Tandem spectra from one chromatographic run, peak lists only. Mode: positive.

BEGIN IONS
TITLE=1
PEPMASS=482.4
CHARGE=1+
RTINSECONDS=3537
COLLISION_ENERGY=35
464.7 999
282.9 393
END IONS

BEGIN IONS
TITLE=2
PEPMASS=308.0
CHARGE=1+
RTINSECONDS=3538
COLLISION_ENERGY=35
307.7 999
265.7 26
END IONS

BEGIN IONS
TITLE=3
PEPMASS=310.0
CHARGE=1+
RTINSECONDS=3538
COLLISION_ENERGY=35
309.7 999
267.7 27
END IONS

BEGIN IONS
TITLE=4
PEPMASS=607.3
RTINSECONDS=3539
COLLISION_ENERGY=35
607.0 999
END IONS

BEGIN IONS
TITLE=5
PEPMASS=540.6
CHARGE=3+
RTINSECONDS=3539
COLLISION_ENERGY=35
534.7 999
736.3 230
535.5 40
END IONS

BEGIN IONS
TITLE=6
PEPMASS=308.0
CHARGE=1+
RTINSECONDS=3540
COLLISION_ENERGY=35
307.7 999
265.7 24
END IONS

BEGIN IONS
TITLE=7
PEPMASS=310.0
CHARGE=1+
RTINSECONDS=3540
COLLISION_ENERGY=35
309.7 999
267.8 22
281.7 5
292.0 2
267.1 2
292.9 2
268.8 1
291.2 1
END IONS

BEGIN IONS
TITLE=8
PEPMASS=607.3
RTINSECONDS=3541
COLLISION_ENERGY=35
607.0 999
396.0 9
END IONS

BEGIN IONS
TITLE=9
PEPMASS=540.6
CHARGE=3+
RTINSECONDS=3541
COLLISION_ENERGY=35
534.7 999
736.0 147
736.6 70
END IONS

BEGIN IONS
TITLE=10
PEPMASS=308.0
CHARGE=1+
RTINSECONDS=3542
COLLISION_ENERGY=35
307.7 999
265.6 22
279.8 3
289.9 2
266.9 2
290.8 1
272.8 1
END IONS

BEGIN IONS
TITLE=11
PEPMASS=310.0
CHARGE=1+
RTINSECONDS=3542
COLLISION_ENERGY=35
309.7 999
267.6 23
END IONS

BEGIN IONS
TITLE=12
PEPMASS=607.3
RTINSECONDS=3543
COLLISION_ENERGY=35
607.0 999
395.9 5
END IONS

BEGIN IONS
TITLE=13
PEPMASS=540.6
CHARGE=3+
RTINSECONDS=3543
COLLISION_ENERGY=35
534.7 999
736.2 214
535.5 40
END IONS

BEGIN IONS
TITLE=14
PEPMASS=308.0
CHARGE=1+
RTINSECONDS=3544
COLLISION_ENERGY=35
307.6 999
265.7 24
279.8 3
289.7 2
END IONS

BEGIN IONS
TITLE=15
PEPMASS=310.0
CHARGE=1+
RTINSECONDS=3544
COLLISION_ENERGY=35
309.7 999
267.7 28
281.8 3
292.0 2
268.7 2
282.8 1
END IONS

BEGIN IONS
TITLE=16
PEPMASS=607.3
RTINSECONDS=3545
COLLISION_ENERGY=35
607.0 999
396.1 7
END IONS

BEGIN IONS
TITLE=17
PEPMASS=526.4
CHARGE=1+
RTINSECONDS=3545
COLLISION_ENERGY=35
326.9 999
508.8 872
END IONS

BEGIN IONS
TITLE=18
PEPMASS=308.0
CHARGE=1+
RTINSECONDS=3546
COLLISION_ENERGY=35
307.7 999
265.8 25
END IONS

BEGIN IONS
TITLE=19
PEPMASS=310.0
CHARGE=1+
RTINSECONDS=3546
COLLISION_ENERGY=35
309.7 999
267.6 22
281.8 5
END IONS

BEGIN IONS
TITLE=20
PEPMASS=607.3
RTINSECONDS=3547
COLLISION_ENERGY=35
607.0 999
END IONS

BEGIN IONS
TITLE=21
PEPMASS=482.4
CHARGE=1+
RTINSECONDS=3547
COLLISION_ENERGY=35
464.8 999
282.9 451
END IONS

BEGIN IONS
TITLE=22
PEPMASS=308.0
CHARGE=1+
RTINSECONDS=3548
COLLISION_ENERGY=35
307.7 999
265.7 26
END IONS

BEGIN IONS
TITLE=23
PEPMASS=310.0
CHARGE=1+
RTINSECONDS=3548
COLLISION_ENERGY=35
309.7 999
267.7 25
281.9 6
END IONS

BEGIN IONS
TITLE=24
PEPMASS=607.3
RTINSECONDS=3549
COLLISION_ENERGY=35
607.0 999
395.2 7
END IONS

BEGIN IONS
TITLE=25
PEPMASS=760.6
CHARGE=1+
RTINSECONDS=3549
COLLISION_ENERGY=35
546.9 999
742.8 213
742.2 44
END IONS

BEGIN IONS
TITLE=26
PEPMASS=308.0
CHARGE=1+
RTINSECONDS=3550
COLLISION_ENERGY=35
307.7 999
265.7 24
END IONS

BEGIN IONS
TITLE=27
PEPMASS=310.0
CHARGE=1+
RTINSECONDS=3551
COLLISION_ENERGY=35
309.7 999
267.7 24
END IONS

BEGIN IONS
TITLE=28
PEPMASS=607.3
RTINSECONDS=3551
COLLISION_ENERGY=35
607.0 999
396.1 6
END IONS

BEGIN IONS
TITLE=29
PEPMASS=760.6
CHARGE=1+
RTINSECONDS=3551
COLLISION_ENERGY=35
546.9 999
742.9 266
END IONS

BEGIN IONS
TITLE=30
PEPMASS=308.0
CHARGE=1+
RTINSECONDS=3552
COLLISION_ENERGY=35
307.7 999
265.7 24
END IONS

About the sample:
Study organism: Solanum lycopersicum
Acquired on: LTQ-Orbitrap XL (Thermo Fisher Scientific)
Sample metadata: organism: Solanum lycopersicum; dev stage: stage 2 fruit; cultivar: Micro-Tom
Project: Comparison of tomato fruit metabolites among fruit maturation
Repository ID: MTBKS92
